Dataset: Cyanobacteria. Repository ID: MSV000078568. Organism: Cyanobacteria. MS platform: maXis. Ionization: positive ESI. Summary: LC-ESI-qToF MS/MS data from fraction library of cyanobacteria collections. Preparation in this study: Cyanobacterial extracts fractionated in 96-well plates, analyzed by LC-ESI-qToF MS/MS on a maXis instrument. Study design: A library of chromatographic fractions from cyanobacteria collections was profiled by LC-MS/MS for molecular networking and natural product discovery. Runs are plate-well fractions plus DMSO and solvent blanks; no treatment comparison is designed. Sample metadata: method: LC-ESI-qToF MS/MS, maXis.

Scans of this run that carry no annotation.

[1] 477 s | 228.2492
high (30-100%)	87.022; 107.091; 112.114; 125.136; 140.139; 143.960; 145.927; 145.956; 159.973; 163.937; 185.129; 186.958; 212.110

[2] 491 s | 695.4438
high (30-100%)	158.975; 166.127; 226.943; 267.189; 288.916; 306.934; 308.152; 350.897; 356.910; 376.957; 394.866; 416.859; 424.900; 425.896; 454.839; 512.839; 518.611; 574.791; 588.707; 595.336; 601.333; 624.261; 639.238; 640.768; 641.307; 656.165

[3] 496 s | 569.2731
high (30-100%)	158.966; 165.103; 226.949; 232.129; 263.124; 290.914; 294.947; 304.890; 315.291; 330.192; 362.921; 418.881; 430.910; 444.809; 453.757; 466.775; 469.712; 501.080; 502.837; 521.115; 532.755; 533.339; 555.183; 559.251; 567.357
mid (5-30%)	565.585

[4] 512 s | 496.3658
high (30-100%)	494.567
mid (5-30%)	133.086; 144.077; 158.968; 188.095; 204.902; 218.111; 226.948; 243.943; 270.316; 276.150; 299.875; 331.173; 334.885; 353.216; 373.206; 373.702; 379.418; 391.047; 421.104; 430.888; 430.924; 468.992; 472.338; 485.110; 485.829; 493.324; 493.819

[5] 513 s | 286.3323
high (30-100%)	92.869; 99.874; 120.984; 135.110; 146.124; 159.113; 160.878; 187.133; 188.915; 207.128; 217.137; 220.182; 227.003; 229.960; 268.264; 268.294; 284.295
mid (5-30%)	220.932

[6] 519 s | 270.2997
high (30-100%)	64.901; 76.083; 128.952; 146.107; 158.962; 164.015; 194.134; 197.084; 205.165; 224.208; 226.904; 227.987; 246.924; 250.172; 255.988

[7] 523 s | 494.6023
high (30-100%)	213.756; 220.061; 220.931; 226.950; 288.920; 309.946; 322.195; 356.906; 367.694; 424.902; 427.301
mid (5-30%)	156.943; 263.900; 270.309; 323.207; 432.824; 453.329; 479.933; 492.548

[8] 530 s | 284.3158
high (30-100%)	71.918; 102.094; 110.008; 111.081; 114.124; 123.114; 123.990; 127.147; 133.084; 135.054; 162.928; 167.144; 172.050; 176.961; 177.088; 226.217; 247.236; 262.137; 268.882; 281.840

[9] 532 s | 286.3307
high (30-100%)	220.929; 284.294
mid (5-30%)	116.103; 144.138; 202.986; 230.010; 240.230; 244.904; 266.183; 267.266

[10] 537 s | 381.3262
high (30-100%)	109.100; 226.955; 244.914; 251.101; 258.890; 259.893; 280.033; 282.904; 302.857; 324.231; 332.776; 338.332; 353.878; 354.309; 359.954; 364.283; 378.283; 378.341; 378.795; 379.790

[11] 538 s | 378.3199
high (30-100%)	131.003; 143.173; 192.913; 205.033; 221.027; 295.190; 307.000; 307.820; 308.889; 313.206; 314.345; 323.225; 335.217; 375.258; 376.227; 376.273

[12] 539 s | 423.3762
high (30-100%)	220.934; 288.925; 289.917; 295.196; 313.203; 321.174; 346.189; 347.138; 347.171; 357.319; 385.775; 388.830; 393.711; 399.216; 405.311; 421.229

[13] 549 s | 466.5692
high (30-100%)	203.177; 226.964; 236.128; 242.284; 243.279; 244.964; 253.099; 295.940; 320.850; 330.942; 331.932; 332.810; 351.844; 352.357; 386.233; 400.893; 432.850; 442.354; 451.835; 462.842; 464.406

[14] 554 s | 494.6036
high (30-100%)	226.951; 242.283; 288.923; 356.906; 381.295
mid (5-30%)	135.056; 220.928; 243.284; 256.261; 264.896; 267.136; 270.313; 283.182; 298.907; 322.741; 332.296; 340.234; 385.235; 399.028; 427.153; 453.790; 459.317; 460.283; 467.239; 484.035; 489.819; 492.346; 492.377

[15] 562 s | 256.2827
high (30-100%)	95.082; 114.976; 178.985; 185.890; 186.993; 197.014; 202.873; 214.930; 232.927; 249.067; 254.156

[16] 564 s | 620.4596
high (30-100%)	158.967; 218.926; 226.949; 235.122; 261.118; 261.925; 263.129; 267.120; 277.140; 277.170; 278.175; 278.896; 288.942; 307.157; 321.132; 329.998; 360.155; 385.256; 427.870; 430.901; 467.903; 513.809; 609.416; 614.838; 617.439; 618.096; 618.434; 618.936

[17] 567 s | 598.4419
high (30-100%)	133.083; 140.075; 144.072; 158.963; 177.105; 188.106; 226.955; 294.933; 346.789; 363.922; 377.223; 379.918; 399.255; 403.817; 411.323; 430.838; 430.913; 442.868; 455.802; 528.858; 531.392; 533.831; 544.803; 554.794; 588.389; 595.393; 596.416; 596.917

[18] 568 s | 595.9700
high (30-100%)	133.093; 174.027; 197.974; 226.950; 227.948; 235.134; 252.886; 265.110; 320.864; 350.162; 357.150; 362.921; 391.861; 463.011; 495.354; 524.833; 525.841; 526.814; 562.867; 568.206; 569.330; 571.446; 587.903; 592.449; 592.885; 594.243

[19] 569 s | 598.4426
high (30-100%)	132.985; 134.996; 161.077; 188.106; 210.109; 221.039; 226.949; 235.132; 242.922; 265.159; 324.855; 352.887; 355.194; 362.919; 372.242; 417.234; 424.304; 503.311; 524.852; 550.766; 565.340; 588.424; 595.370; 595.841; 595.913; 596.414; 596.638; 596.919

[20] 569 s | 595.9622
high (30-100%)	135.054; 181.789; 200.945; 221.140; 226.948; 235.130; 278.185; 282.276; 288.939; 320.860; 336.753; 353.803; 412.863; 460.865; 525.751; 536.400; 552.832; 562.651; 564.772; 590.215; 593.444

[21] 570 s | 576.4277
high (30-100%)	158.961; 166.091; 174.979; 175.095; 177.123; 197.023; 249.105; 256.261; 264.129; 323.157; 329.802; 367.274; 385.357; 437.157; 440.142; 442.879; 446.713; 474.478; 482.785; 508.799; 528.812; 565.391; 566.380; 573.401; 573.851; 573.916; 574.390; 574.891

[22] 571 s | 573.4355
high (30-100%)	60.902; 223.115; 243.120; 341.215; 402.299; 439.132; 473.286; 482.750; 531.552; 551.634; 565.387; 565.901

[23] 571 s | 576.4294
high (30-100%)	133.087; 135.003; 159.962; 163.939; 184.890; 199.093; 221.134; 226.950; 302.885; 306.892; 306.923; 375.910; 385.369; 396.826; 397.877; 439.754; 440.259; 440.810; 545.096; 556.464; 565.394; 573.425; 573.663; 573.906; 574.407; 574.481

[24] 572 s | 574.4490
high (30-100%)	226.949; 243.922; 276.153; 289.175; 293.131; 296.025; 331.170; 333.187; 346.786; 352.890; 364.214; 432.903; 439.145; 495.288; 515.985; 531.536; 565.387

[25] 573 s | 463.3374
high (30-100%)	210.074; 226.952; 242.282; 300.365; 326.943; 361.833; 401.227; 460.391; 461.305

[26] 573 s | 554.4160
high (30-100%)	133.082; 158.957; 205.222; 209.080; 220.894; 226.949; 280.890; 322.939; 341.337; 348.225; 417.868; 492.546; 508.540; 509.743; 534.577; 543.875; 551.357; 552.378; 552.570

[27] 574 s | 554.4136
high (30-100%)	144.070; 216.921; 226.946; 284.819; 350.889; 352.898; 354.264; 407.273; 417.236; 417.729; 418.902; 420.886; 425.839; 468.268; 481.911; 517.890; 537.830; 538.837; 543.358; 543.875; 544.376; 549.365; 551.362; 551.901; 552.362; 552.897

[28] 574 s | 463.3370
high (30-100%)	199.036; 214.251; 215.187; 226.952; 235.122; 242.286; 358.739; 384.120; 403.822; 421.353

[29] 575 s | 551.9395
high (30-100%)	133.086; 141.028; 158.965; 207.025; 210.117; 234.189; 236.179; 260.118; 266.291; 267.280; 298.162; 336.249; 337.246; 350.908; 358.264; 377.219; 392.981; 435.221; 462.841; 508.557; 522.243; 543.878; 544.388; 548.531; 549.338

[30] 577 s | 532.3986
high (30-100%)	226.953; 530.374; 530.524; 530.877
mid (5-30%)	158.967; 166.089; 177.118; 199.126; 211.241; 330.909; 381.285; 410.871; 414.255; 417.355; 430.919; 452.829; 459.153; 462.772; 465.783; 467.278; 469.083; 493.037; 496.862; 512.416; 515.181; 521.358; 522.369; 529.368

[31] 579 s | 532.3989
high (30-100%)	136.053; 144.077; 158.964; 161.939; 177.105; 210.114; 226.951; 226.981; 259.919; 292.229; 298.859; 358.279; 423.885; 430.909; 439.236; 466.271; 466.804; 468.785; 480.827; 489.811; 521.360; 521.866; 529.841; 529.906; 530.121; 530.373; 530.529; 530.598

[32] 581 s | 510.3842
high (30-100%)	508.546
mid (5-30%)	155.094; 158.968; 177.115; 210.114; 226.950; 232.138; 234.853; 256.261; 282.315; 306.891; 319.799; 334.393; 336.785; 367.328; 367.858; 373.710; 374.214; 380.768; 464.529; 472.528; 479.245; 481.268; 486.675; 487.374; 499.360; 508.362; 508.869

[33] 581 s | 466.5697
high (30-100%)	137.130; 217.873; 242.282; 243.286; 262.921; 284.789; 307.104; 329.105; 329.285; 331.717; 343.192; 352.812; 386.839; 405.727; 409.227; 419.170; 425.001; 429.802; 431.276; 464.773

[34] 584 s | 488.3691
high (30-100%)	188.106; 270.969; 276.153; 284.802; 288.921; 341.807; 351.189; 351.695; 359.286; 385.345; 417.822; 439.240; 451.377; 467.381; 477.341; 478.339; 486.359; 486.511
mid (5-30%)	418.879; 485.340

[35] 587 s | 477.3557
high (30-100%)	153.051; 184.892; 186.904; 256.290; 263.124; 274.931; 304.167; 320.803; 321.359; 329.253; 365.198; 366.184; 475.115; 475.295; 475.335

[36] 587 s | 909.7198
high (30-100%)	90.980; 135.008; 226.949; 227.954; 288.925; 298.983; 336.920; 362.922; 498.891; 501.165; 696.851; 702.873; 781.152; 823.724; 844.826; 868.938
mid (5-30%)	230.929; 298.093; 420.896; 430.905; 634.857; 713.329; 773.461; 831.752; 843.889; 866.828; 891.927; 906.707

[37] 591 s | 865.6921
high (30-100%)	226.953; 242.918; 320.852; 330.253; 444.875; 456.839; 526.854; 566.872; 592.831; 597.808; 600.887; 689.744; 730.787; 732.758; 763.089; 768.668; 785.857; 787.744; 795.741; 796.782; 803.755; 819.364; 839.804

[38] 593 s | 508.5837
high (30-100%)	158.962; 185.895; 226.950; 254.283; 256.260; 257.256; 258.269; 270.320; 284.298; 285.292; 286.302; 308.895; 329.245; 330.239; 342.337; 346.766; 356.909; 373.221; 374.883; 430.921; 439.152; 441.324; 475.396; 485.924; 506.294; 506.560

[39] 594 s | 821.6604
high (30-100%)	140.955; 157.076; 158.962; 200.925; 210.980; 226.954; 263.124; 294.940; 309.141; 330.246; 370.228; 477.297; 549.906; 551.414; 612.745; 619.748; 649.553; 682.603; 696.777; 708.754; 713.876; 731.962; 737.172; 744.149; 750.754; 763.959; 764.306; 818.676

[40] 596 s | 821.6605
high (30-100%)	184.882; 197.226; 226.952; 242.924; 245.125; 294.946; 310.917; 336.938; 362.927; 369.084; 403.309; 414.782; 447.899; 449.147; 470.825; 527.782; 556.842; 574.565; 582.397; 583.862; 638.869; 685.460; 722.789; 753.783; 805.625; 814.638

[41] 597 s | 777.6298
high (30-100%)	158.962; 200.947; 226.952; 243.937; 288.917; 304.914; 320.863; 332.217; 333.121; 371.159; 403.221; 444.851; 460.471; 473.813; 579.863; 583.833; 645.071; 654.421; 678.485; 697.776; 714.083; 775.549

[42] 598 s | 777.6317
high (30-100%)	158.964; 226.949; 430.920; 510.925; 523.630; 646.423
mid (5-30%)	140.957; 146.126; 273.178; 305.187; 352.893; 384.318; 391.294; 436.987; 440.894; 504.494; 507.098; 560.886; 578.830; 578.863; 640.884; 643.850; 652.901; 660.760; 686.791; 706.806; 756.596; 773.622

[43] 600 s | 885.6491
high (30-100%)	413.262; 494.564; 495.299; 496.298
mid (5-30%)	226.956; 252.806; 410.476; 412.969; 414.271; 495.567
low (0-5%)	158.964; 254.982; 301.138; 353.028; 362.923; 376.299; 411.468; 411.835; 413.342; 414.785; 430.916; 434.120; 482.772; 494.211; 746.740; 817.776; 863.753; 882.582

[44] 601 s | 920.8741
high (30-100%)	413.265
mid (5-30%)	216.916; 226.949; 294.895; 301.139; 302.136; 317.901; 362.935; 376.183; 378.817; 381.762; 414.271; 415.312; 431.292; 451.334; 452.372; 495.295; 524.828; 527.197; 530.522; 532.553; 565.954; 651.857; 731.671; 736.837; 813.263; 870.346; 876.074

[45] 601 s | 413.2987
high (30-100%)	109.100; 301.140; 410.464
mid (5-30%)	135.082; 154.153; 159.009; 189.015; 190.147; 212.974; 222.073; 243.281; 274.001; 302.161; 311.286; 324.790; 341.884; 343.959; 371.159; 380.212; 382.716; 393.960; 396.420; 407.710; 407.850; 410.358; 410.749; 411.298; 411.473

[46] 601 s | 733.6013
high (30-100%)	135.005; 147.997; 158.969; 226.953; 238.878; 255.001; 263.125; 298.900; 305.173; 306.905; 309.893; 321.866; 340.124; 360.905; 362.923; 397.233; 404.914; 418.221; 430.909; 448.898; 463.885; 492.170; 566.885; 644.798; 686.789; 703.956; 728.466; 731.396

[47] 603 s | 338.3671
high (30-100%)	46.903; 95.091; 114.095; 124.118; 125.098; 125.127; 149.130; 163.151; 170.152; 198.184; 205.196; 210.853; 240.234; 251.240; 254.249; 321.316
mid (5-30%)	91.054; 97.101; 99.084; 165.162; 191.173; 198.013; 238.909; 282.286; 303.302; 304.307; 322.315; 336.190

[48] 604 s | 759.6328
high (30-100%)	391.281
mid (5-30%)	279.154; 392.284; 393.288
low (0-5%)	165.172; 226.946; 242.928; 249.140; 265.882; 265.966; 287.185; 289.859; 291.702; 297.777; 328.076; 359.855; 365.427; 388.861; 391.104; 391.234; 394.084; 395.208; 457.214; 485.114; 548.861; 756.612; 757.491; 757.540

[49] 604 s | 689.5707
high (30-100%)	158.963; 184.885; 226.952; 264.158; 282.887; 284.809; 289.158; 309.276; 349.262; 353.399; 384.396; 391.278; 414.777; 450.173; 466.512; 508.871; 542.812; 553.463; 565.774; 635.428; 680.618; 687.975
mid (5-30%)	393.281; 420.887; 620.046; 686.531

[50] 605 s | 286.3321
high (30-100%)	284.293
mid (5-30%)	159.882; 174.897; 193.915; 202.035; 243.890; 245.887; 265.905; 266.281
low (0-5%)	244.058

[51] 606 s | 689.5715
high (30-100%)	158.961; 171.995; 200.975; 226.948; 232.920; 235.129; 247.098; 282.884; 284.815; 320.849; 336.921; 352.904; 384.384; 391.294; 419.866; 420.899; 430.921; 480.543; 488.777; 494.568; 514.362; 543.075; 608.719; 622.331; 680.778; 686.469; 687.832
